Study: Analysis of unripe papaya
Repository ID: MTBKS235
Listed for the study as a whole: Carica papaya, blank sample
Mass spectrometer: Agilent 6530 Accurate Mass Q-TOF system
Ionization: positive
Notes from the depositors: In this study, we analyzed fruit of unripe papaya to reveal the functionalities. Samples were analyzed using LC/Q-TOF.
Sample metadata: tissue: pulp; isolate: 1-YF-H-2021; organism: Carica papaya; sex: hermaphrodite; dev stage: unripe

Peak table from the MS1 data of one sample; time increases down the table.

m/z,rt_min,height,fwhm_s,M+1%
129.022,12.28,1.4e3,4,-
129.021,12.29,1.5e3,2,-
168.050,12.31,3.8e3,28,-
182.980,12.34,1.9e3,22,-
133.067,12.37,1.4e3,5,-
151.950,12.37,2.4e3,42,-
152.035,12.37,1.3e3,1,-
116.050,12.39,1.5e3,2,-
232.980,12.41,1.8e3,28,-
153.949,12.42,1.3e3,9,-
168.050,12.43,3.6e3,8,-
133.068,12.46,1.4e3,20,-
149.045,12.46,2.2e3,32,-
116.053,12.47,1.4e3,28,-
153.034,12.47,1.3e3,5,-
128.951,12.47,1.5e3,3,-
153.949,12.48,1.3e3,22,-
143.001,12.49,2.7e3,10,-
223.987,12.54,1.3e3,4,-
130.966,12.54,1.7e3,19,-
129.021,12.55,1.4e3,11,-
182.981,12.56,1.9e3,2,-
149.950,12.56,2.8e3,2,-
182.977,12.57,1.5e3,7,-
152.035,12.57,1.4e3,13,-
128.025,12.58,1.6e3,46,-
168.050,12.61,3.4e3,58,-
143.002,12.62,2.5e3,4,-
149.044,12.62,2.2e3,27,-
223.990,12.62,1.4e3,4,-
140.959,12.62,1.3e3,4,-
158.001,12.63,2.0e3,36,-
232.981,12.63,1.7e3,14,-
149.953,12.63,3.3e3,29,-
186.959,12.64,1.3e3,2,-
140.955,12.66,1.8e3,15,-
385.252,12.66,1.5e3,12,-
182.982,12.67,1.7e3,4,-
223.991,12.71,1.3e3,2,-
385.255,12.73,1.8e3,5,-
182.978,12.73,1.5e3,3,-
385.249,12.76,1.3e3,2,-
129.021,12.77,1.3e3,8,-
367.149,12.79,1.8e3,22,-
152.037,12.80,1.4e3,13,-
122.964,12.81,2.1e3,68,-
128.953,12.81,1.3e3,11,-
130.964,12.83,1.4e3,6,-
128.027,12.84,1.4e3,1,-
143.000,12.86,2.5e3,15,-
157.999,12.87,1.7e3,2,-
112.007,12.87,2.4e3,47,-
223.989,12.87,1.5e3,25,-
232.980,12.88,1.5e3,9,-
182.976,12.88,1.6e3,10,-
140.953,12.88,1.5e3,8,-
153.949,12.88,1.4e3,6,-
385.250,12.89,1.3e3,4,-
143.001,12.95,2.6e3,35,-
129.021,12.97,1.3e3,5,-
367.152,12.98,1.8e3,7,-
140.955,12.98,1.5e3,9,-
130.965,12.99,1.6e3,9,-
152.037,13.01,1.3e3,7,-
128.025,13.02,1.3e3,17,-
111.010,13.04,2.5e3,89,-
151.950,13.05,2.1e3,29,-
182.975,13.05,1.4e3,5,-
128.950,13.05,1.3e3,12,-
96.961,13.08,1.6e3,30,-
232.978,13.08,1.3e3,3,-
367.147,13.10,1.3e3,4,-
209.138,13.12,1.4e3,4,-
152.034,13.12,1.4e3,2,-
130.965,13.13,1.8e3,11,-
122.965,13.17,1.8e3,10,-
140.953,13.18,1.3e3,2,-
384.249,13.19,2.7e3,6,27
140.955,13.24,1.6e3,15,-
153.948,13.25,1.3e3,10,-
182.980,13.25,1.5e3,3,-
152.035,13.25,1.3e3,5,-
158.002,13.27,1.6e3,5,-
151.950,13.27,2.0e3,23,-
149.046,13.28,1.3e3,2,-
182.975,13.29,1.3e3,2,-
128.952,13.31,1.4e3,15,-
149.045,13.32,1.3e3,13,-
223.988,13.32,1.4e3,17,-
182.977,13.36,1.5e3,5,-
130.965,13.37,1.4e3,4,-
384.249,13.37,2.5e3,15,-
128.025,13.37,1.4e3,17,-
158.001,13.42,1.8e3,10,-
128.025,13.43,1.4e3,3,-
152.037,13.43,1.3e3,11,-
153.032,13.46,1.4e3,10,-
152.035,13.47,1.3e3,4,-
182.975,13.47,1.3e3,3,-
169.049,13.49,1.3e3,11,-
